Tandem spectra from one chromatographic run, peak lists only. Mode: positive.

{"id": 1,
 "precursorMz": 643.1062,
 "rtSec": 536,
 "mz": [115.0820, 117.0972, 133.0924, 175.1384, 177.1171, 505.3327, 640.0841, 640.4205, 640.7508, 641.4354],
 "intensity": [0.41, 1.00, 0.80, 0.71, 0.41, 0.47, 0.75, 0.90, 0.45, 0.43]}

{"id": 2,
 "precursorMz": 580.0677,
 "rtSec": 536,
 "mz": [117.0972, 313.2035, 331.2110, 389.2572, 421.2443, 447.2967, 505.3371, 563.3762, 576.7067, 577.0522],
 "intensity": [0.89, 0.66, 0.53, 0.95, 0.53, 1.00, 0.81, 0.70, 0.79, 0.65]}

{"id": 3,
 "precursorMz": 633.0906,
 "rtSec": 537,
 "mz": [117.0979, 175.1390, 389.2515, 447.2975, 505.3360, 630.0817, 630.4156, 630.7513, 631.0862, 631.4178],
 "intensity": [0.11, 0.08, 0.10, 0.09, 0.11, 0.97, 1.00, 0.69, 0.25, 0.11]}

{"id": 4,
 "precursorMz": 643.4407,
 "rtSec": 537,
 "mz": [117.0975, 133.0909, 157.1299, 175.1387, 389.2500, 447.2946, 505.3332, 563.3799, 640.0896, 640.4208],
 "intensity": [1.00, 0.76, 0.46, 0.74, 0.79, 0.78, 0.56, 0.54, 0.51, 0.58]}

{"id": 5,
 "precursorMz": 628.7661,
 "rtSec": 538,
 "mz": [117.0971, 133.0919, 157.1291, 175.1381, 447.2962, 505.3390, 625.4055, 625.7419, 626.0865, 626.4156],
 "intensity": [1.00, 0.62, 0.54, 0.67, 0.73, 0.49, 0.50, 0.84, 0.79, 0.70]}

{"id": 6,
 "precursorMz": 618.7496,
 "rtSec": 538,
 "mz": [117.0972, 157.1290, 175.1381, 389.2552, 447.2959, 505.3364, 615.4065, 615.7424, 616.0753, 616.4120],
 "intensity": [0.22, 0.14, 0.17, 0.20, 0.15, 0.15, 0.74, 1.00, 0.67, 0.39]}

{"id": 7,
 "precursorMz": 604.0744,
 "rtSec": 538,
 "mz": [117.0967, 175.1394, 233.1812, 313.2029, 389.2550, 447.2921, 505.3389, 600.7265, 601.0630, 601.3997],
 "intensity": [0.79, 0.51, 0.43, 0.47, 0.80, 0.83, 0.55, 0.90, 1.00, 0.57]}

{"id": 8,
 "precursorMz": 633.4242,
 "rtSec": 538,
 "mz": [117.0975, 133.0921, 175.1389, 447.2952, 505.3358, 630.0826, 630.4174, 630.7515, 631.0870, 631.4224],
 "intensity": [0.09, 0.05, 0.06, 0.05, 0.06, 0.69, 1.00, 0.52, 0.23, 0.10]}

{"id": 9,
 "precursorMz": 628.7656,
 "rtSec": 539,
 "mz": [89.0680, 117.0978, 133.0928, 175.1376, 233.1794, 389.2531, 447.2962, 505.3347, 625.3906, 625.7458],
 "intensity": [0.49, 1.00, 0.59, 0.70, 0.54, 0.77, 0.96, 0.68, 0.47, 0.56]}

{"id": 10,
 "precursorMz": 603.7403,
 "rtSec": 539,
 "mz": [87.0519, 117.0985, 175.1396, 389.2537, 447.2950, 505.3343, 600.7343, 601.0657, 601.4023, 601.7305],
 "intensity": [0.18, 0.26, 0.32, 0.32, 0.32, 0.18, 0.81, 1.00, 0.45, 0.28]}

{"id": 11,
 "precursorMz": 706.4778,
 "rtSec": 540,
 "mz": [99.0870, 117.0976, 133.0917, 175.1386, 670.4648, 670.9608, 703.4577, 703.7969, 704.1274, 706.4700],
 "intensity": [0.14, 0.31, 0.27, 0.19, 0.18, 0.17, 0.18, 0.13, 0.14, 1.00]}

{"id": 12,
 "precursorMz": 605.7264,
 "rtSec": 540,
 "mz": [87.0515, 117.0964, 157.1265, 175.1395, 389.2528, 447.2941, 505.3386, 563.3749, 603.4070, 605.7254],
 "intensity": [0.13, 0.17, 0.07, 0.11, 0.11, 0.16, 0.16, 0.08, 0.07, 1.00]}

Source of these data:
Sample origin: Mus musculus
MS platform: impact
Study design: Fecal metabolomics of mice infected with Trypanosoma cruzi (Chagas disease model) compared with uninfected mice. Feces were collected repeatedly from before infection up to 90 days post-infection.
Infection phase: post
Treatment: uninfected control
Time: day 10 post-infection
Latitude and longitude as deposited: 32.84 N, 117.26 W
Health: healthy
Material: feces
Extract: 50% methanol
Method: LC-MS C18 positive ESI, maXis Impact
Accession: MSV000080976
